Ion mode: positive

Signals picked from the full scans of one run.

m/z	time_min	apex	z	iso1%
321.243	6.99	1.1e6	1	14
263.237	6.99	9.5e4	1	15
396.204	6.99	8.3e4	1	19
635.458	6.99	7.1e4	1	35
300.260	6.99	5.6e4	1	9
318.231	6.99	4.8e4	2	42
320.230	6.99	4.7e4	2	36
782.563	7.00	5.5e4	1	41
425.215	7.00	1.5e5	1	16
285.241	7.00	1.4e5	1	16
214.917	7.01	9.0e5	-	-
84.958	7.01	8.1e5	-	-
279.093	7.01	4.5e4	1	13
398.199	7.01	4.4e4	-	-
550.385	7.02	5.6e4	1	24
482.326	7.02	2.6e6	1	20
504.307	7.02	3.0e5	1	17
464.315	7.02	2.0e5	1	19
341.304	7.02	1.6e5	1	19
482.547	7.02	1.1e5	1	15
430.790	7.02	4.5e4	2	47
260.641	7.03	7.9e4	2	26
432.785	7.03	4.4e4	2	44
524.378	7.04	6.2e6	-	-
522.322	7.04	1.5e5	2	49
525.376	7.05	3.9e6	1	20
546.353	7.05	3.3e6	1	25
524.607	7.05	1.2e6	1	18
524.781	7.05	3.6e5	-	-
524.902	7.05	3.1e5	-	-
525.901	7.05	2.3e5	-	-
627.470	7.05	2.0e5	1	26
525.793	7.05	1.6e5	-	-
506.360	7.05	1.6e5	1	22
526.044	7.05	1.4e5	-	-
526.179	7.05	7.5e4	-	-
525.019	7.05	5.1e4	-	-
282.673	7.05	4.5e4	-	-
281.666	7.06	8.1e5	2	23
543.344	7.06	5.0e5	2	49
562.328	7.06	1.8e5	1	24
487.282	7.06	1.4e5	1	20
608.324	7.06	1.1e5	1	23
805.025	7.06	9.5e4	2	89
552.333	7.06	5.2e4	2	44
535.356	7.06	5.0e4	2	102
546.593	7.06	1.3e5	-	-
290.665	7.07	5.2e4	2	27
104.108	7.10	1.3e5	1	5
125.985	7.12	4.7e4	1	4
508.341	7.13	1.4e5	1	21
311.258	7.15	1.8e5	1	16
329.269	7.15	1.1e5	1	16
237.222	7.15	1.0e5	1	15
413.221	7.15	1.0e5	1	18
184.111	7.15	8.2e4	2	20
348.243	7.15	5.9e4	2	39
219.210	7.15	4.6e4	1	15
550.388	7.15	1.7e6	1	21
294.670	7.15	6.3e4	2	29
550.623	7.15	6.2e4	1	11
357.279	7.18	1.0e5	1	22
572.368	7.19	2.4e5	1	23
303.231	7.20	1.7e5	1	16
252.643	7.22	1.8e5	2	23
504.280	7.22	9.8e4	1	20
461.234	7.22	7.8e4	1	18
466.335	7.22	6.2e6	1	49
488.312	7.22	1.2e6	1	18
466.549	7.22	6.8e5	1	18
466.719	7.22	2.8e5	-	-
466.827	7.22	2.0e5	-	-
294.317	7.22	1.9e5	1	17
485.305	7.22	1.5e5	2	44
467.828	7.22	1.2e5	-	-
445.269	7.22	6.7e4	1	18
312.327	7.22	5.4e4	1	19
931.647	7.22	4.6e4	1	43
969.593	7.22	4.5e4	1	51
448.318	7.23	5.1e4	-	-
456.405	7.23	4.4e4	1	28
508.378	7.24	1.3e6	1	18
510.391	7.25	2.2e6	1	21
510.622	7.25	8.6e4	1	10
482.420	7.25	5.6e4	1	23
530.359	7.26	1.7e5	1	19
532.374	7.26	5.9e5	1	21
808.581	7.28	5.0e4	1	37
279.233	7.28	4.4e5	1	15
526.314	7.28	3.9e5	1	19
782.565	7.28	1.6e5	1	37
725.554	7.28	1.2e5	1	34
317.181	7.28	5.1e4	1	18
341.304	7.28	4.9e4	1	21
317.177	7.29	4.9e4	1	19
548.295	7.30	8.3e4	-	-
576.409	7.30	5.7e4	-	-
492.347	7.31	5.7e5	1	19
514.328	7.31	4.8e4	-	-
337.274	7.33	4.8e5	1	16
263.237	7.33	4.2e5	1	15
245.227	7.33	2.2e5	1	14
374.258	7.33	1.9e5	2	40
355.285	7.33	1.8e5	1	19
197.121	7.33	1.6e5	2	19
551.396	7.33	4.7e4	2	64
377.265	7.33	2.6e5	1	17
439.235	7.33	1.3e5	1	20
536.408	7.33	7.3e4	-	-
735.419	7.40	5.6e4	1	37
492.349	7.42	8.5e5	1	18
514.328	7.43	9.9e4	1	20
538.390	7.43	4.6e4	1	23
536.408	7.45	1.0e5	1	23
373.214	7.46	1.4e5	1	18
367.194	7.46	1.3e5	1	19
329.250	7.46	9.8e5	1	16
311.236	7.46	5.8e4	1	21
385.167	7.46	5.5e4	1	21
518.359	7.46	4.6e4	1	24
305.248	7.48	1.5e5	1	17
480.344	7.48	5.2e4	1	22
84.958	7.51	7.8e5	-	-
279.093	7.51	5.8e4	1	7
214.090	7.51	4.3e4	-	-
237.222	7.54	2.2e5	1	14
219.210	7.54	6.6e4	1	15
714.466	7.56	8.6e4	1	39
473.190	7.56	6.7e4	1	23
719.422	7.56	2.1e6	1	34
735.396	7.56	2.6e5	1	37
719.696	7.56	7.9e4	1	17
343.196	7.58	1.6e5	1	17
305.250	7.58	5.0e6	1	20
782.565	7.58	1.7e6	1	32
725.554	7.58	6.8e5	1	35
287.239	7.58	5.5e5	-	-
808.582	7.58	4.0e5	1	38
349.211	7.58	2.2e5	1	16
269.227	7.58	2.0e5	-	-
361.169	7.58	1.8e5	1	19
717.408	7.58	1.8e5	1	37
305.564	7.58	1.1e5	1	32
221.154	7.58	9.0e4	1	13
754.532	7.58	6.7e4	1	37
235.169	7.58	5.1e4	1	19
782.851	7.58	5.0e4	1	8
703.572	7.60	4.6e5	-	-
480.345	7.60	1.7e5	1	20
368.423	7.60	5.8e4	1	26
313.276	7.61	6.1e4	1	19
313.271	7.61	6.0e4	1	19
331.265	7.65	7.8e5	1	17
375.225	7.67	8.3e4	1	19
245.227	7.68	4.2e5	1	14
704.577	7.68	1.6e5	1	40
828.546	7.68	6.4e4	1	43
782.565	7.68	3.1e6	1	34
263.237	7.68	1.5e6	1	15
725.556	7.68	1.3e6	1	36
760.583	7.68	8.7e5	1	37
808.582	7.68	7.6e5	1	38
806.564	7.68	1.6e5	1	32
754.535	7.68	1.2e5	1	36
758.567	7.68	1.0e5	1	26
782.850	7.68	9.9e4	1	10
804.548	7.68	8.2e4	1	34
768.574	7.68	7.1e4	1	34
281.247	7.68	6.7e4	-	-
349.273	7.68	5.1e4	1	23
780.551	7.69	3.5e5	1	36
786.599	7.69	2.7e5	1	34
810.594	7.69	2.6e5	1	29
337.165	7.69	2.2e5	1	18
756.546	7.69	8.8e4	1	27
325.212	7.69	5.2e4	1	17
832.578	7.69	1.3e5	1	34
246.228	7.69	6.1e4	-	-
850.551	7.69	5.6e4	1	38
339.290	7.71	2.7e5	1	18
265.253	7.71	9.9e4	1	15
357.299	7.71	1.3e5	1	20
313.276	7.73	2.5e5	1	16
485.359	7.73	1.1e5	1	22
623.314	7.78	5.5e4	1	23
282.222	7.79	1.8e5	1	17
574.383	7.80	5.6e4	1	27
552.401	7.80	1.3e5	1	23
339.291	7.82	8.2e5	1	15
357.301	7.82	4.2e5	1	17
265.253	7.82	3.0e5	1	14
379.283	7.82	2.4e5	1	16
247.244	7.82	9.1e4	1	17
578.415	7.84	5.3e4	1	26
307.264	7.85	3.7e5	1	14
363.182	7.85	8.3e4	1	20
139.989	7.92	1.1e5	-	-
538.324	7.97	7.2e4	1	20
494.360	7.98	1.7e6	1	21
516.344	7.98	5.5e5	1	19
494.586	7.98	8.1e4	1	14
536.407	7.98	5.1e4	-	-
196.170	8.00	2.1e5	-	-
279.093	8.01	6.1e4	-	-
333.277	8.01	1.1e5	-	-
520.377	8.02	3.2e5	1	22
542.357	8.02	1.2e5	1	22
496.376	8.02	1.2e5	1	20
198.185	8.02	7.5e4	-	-
518.356	8.02	5.8e4	1	21
406.328	8.02	1.3e5	1	19
338.341	8.02	8.6e4	1	19
538.423	8.04	1.9e5	1	23
560.404	8.08	1.9e5	1	23
564.438	8.08	5.1e4	1	29
586.420	8.09	1.1e5	1	27
697.523	8.14	1.0e5	1	34
537.338	8.14	5.5e4	-	-
802.533	8.14	4.9e4	-	-
725.554	8.14	1.9e6	1	34
808.582	8.14	1.4e6	1	38
780.551	8.14	6.5e5	1	34
806.564	8.14	2.6e5	1	32
832.578	8.14	2.3e5	1	29
754.536	8.14	2.2e5	1	34
828.549	8.14	2.1e5	1	37
782.851	8.14	1.9e5	1	14
804.549	8.14	1.9e5	1	33
756.546	8.14	1.7e5	1	30
768.575	8.14	1.2e5	1	34
850.551	8.14	9.9e4	1	35
723.531	8.14	9.5e4	1	45
725.830	8.14	7.2e4	1	13
766.569	8.14	6.6e4	1	35
493.314	8.14	5.9e4	-	-
265.253	8.14	5.8e4	1	17
834.597	8.14	5.6e4	-	-
783.074	8.14	5.4e4	1	10
782.565	8.15	4.6e6	1	42
495.246	8.15	3.3e5	1	17
473.264	8.15	2.0e5	1	18
449.285	8.15	5.7e4	1	22
778.534	8.15	5.0e4	1	34
798.539	8.15	4.4e4	1	23
473.282	8.22	1.5e5	-	-
451.316	8.23	4.6e4	1	21
299.140	8.42	1.1e5	1	15
413.266	8.59	7.1e5	1	17
391.283	8.59	6.9e4	1	23
338.342	8.75	1.3e6	1	15
553.392	9.55	1.9e5	1	26
531.405	9.55	1.1e5	1	29
279.093	10.00	4.9e4	1	16
429.373	10.19	2.0e5	1	41
279.093	10.50	5.0e4	1	17
369.351	10.50	4.5e4	-	-
124.088	10.52	5.7e5	-	-
102.128	10.55	4.5e4	1	7
144.984	10.58	2.3e6	-	-
103.956	10.58	1.3e6	1	1
146.982	10.58	1.0e6	1	3
145.984	10.58	7.2e4	-	-
413.265	10.58	5.2e4	1	23
493.316	10.58	1.0e5	1	22
537.337	10.58	9.5e4	-	-
449.287	10.58	8.7e4	1	20
581.366	10.58	7.7e4	-	-
405.261	10.58	6.6e4	1	19
625.389	10.58	5.1e4	1	31
463.218	10.59	7.2e4	1	18
165.112	10.59	5.3e4	-	-
261.130	10.59	4.9e4	-	-
850.552	10.59	8.5e5	1	35
725.557	10.59	2.6e5	-	-
876.564	10.59	2.3e5	1	37
848.540	10.59	1.7e5	1	6
349.183	10.59	7.3e4	1	12
230.141	10.59	6.0e4	-	-
874.547	10.59	5.7e4	-	-
305.158	10.59	4.7e4	-	-
782.566	10.60	3.5e6	1	37
808.582	10.60	1.0e6	1	40
780.551	10.60	8.1e5	1	32
806.565	10.60	3.5e5	1	33
832.578	10.60	2.2e5	1	25
798.541	10.60	2.1e5	-	-
756.548	10.60	2.0e5	1	33
804.551	10.60	1.4e5	1	41
782.851	10.60	1.3e5	-	-
768.574	10.60	1.1e5	-	-
766.570	10.60	1.1e5	-	-
727.566	10.60	8.2e4	-	-
754.539	10.60	6.4e4	-	-
810.595	10.60	6.5e5	1	24
214.918	10.60	3.5e5	-	-
255.945	10.60	1.1e5	-	-
794.593	10.60	7.6e4	1	27
792.567	10.60	7.6e4	1	43
844.535	10.60	7.0e4	1	37
239.966	10.60	6.1e4	-	-
344.875	10.60	5.5e4	-	-
760.581	10.61	6.1e6	1	40
786.600	10.61	1.9e6	1	33
758.567	10.61	1.3e6	1	36
399.772	10.61	5.3e5	2	45
734.566	10.61	3.6e5	1	35
478.329	10.61	2.9e5	1	21
703.572	10.61	2.8e5	1	40
760.863	10.61	2.4e5	1	12
746.597	10.61	1.9e5	1	36
744.582	10.61	1.6e5	-	-
412.780	10.61	1.6e5	2	43
398.761	10.61	1.3e5	2	43
504.344	10.61	1.3e5	1	26
705.587	10.61	1.2e5	1	34
812.615	10.61	1.1e5	-	-
371.264	10.61	8.3e4	2	49
813.676	10.61	8.1e4	-	-
772.615	10.61	7.6e4	1	38
391.778	10.61	6.7e4	-	-
464.749	10.61	6.5e4	2	45
411.769	10.61	6.4e4	2	49
413.785	10.61	6.2e4	2	32
506.358	10.61	6.1e4	1	25
745.598	10.61	6.0e4	-	-
752.555	10.61	6.0e4	-	-
184.072	10.61	5.8e4	-	-
321.210	10.61	5.8e4	1	19
779.560	10.61	5.4e4	2	89
425.307	10.61	4.7e4	2	59
392.781	10.61	4.4e4	-	-
814.638	10.61	4.4e4	-	-
372.273	10.61	4.3e4	2	37
139.989	10.61	3.2e5	1	5
732.549	10.61	9.9e4	1	40
98.961	10.62	6.0e4	-	-
137.987	10.62	6.4e4	1	15
96.961	10.63	5.0e4	-	-
124.086	10.64	7.2e4	-	-
172.957	10.64	4.4e4	-	-
142.978	10.65	5.1e4	-	-
128.951	10.67	2.5e5	1	3
158.961	10.68	9.2e4	-	-
125.987	10.70	2.7e5	-	-
130.967	10.71	3.5e5	1	3
97.992	10.71	8.3e4	-	-
113.964	10.91	4.3e5	-	-
154.992	10.93	7.9e4	-	-
182.985	10.95	4.5e4	-	-
214.917	11.00	1.1e6	-	-
84.958	11.00	9.5e5	-	-
232.927	11.00	1.0e5	-	-
298.041	11.00	8.5e4	1	17
279.094	11.00	6.1e4	1	17
141.960	11.08	3.4e5	-	-
214.917	11.50	1.1e6	-	-
84.959	11.50	1.0e6	-	-
344.876	11.50	2.0e5	-	-
238.884	11.50	1.2e5	-	-
298.042	11.50	1.1e5	1	11
232.927	11.50	1.1e5	-	-
279.093	11.50	6.3e4	1	17
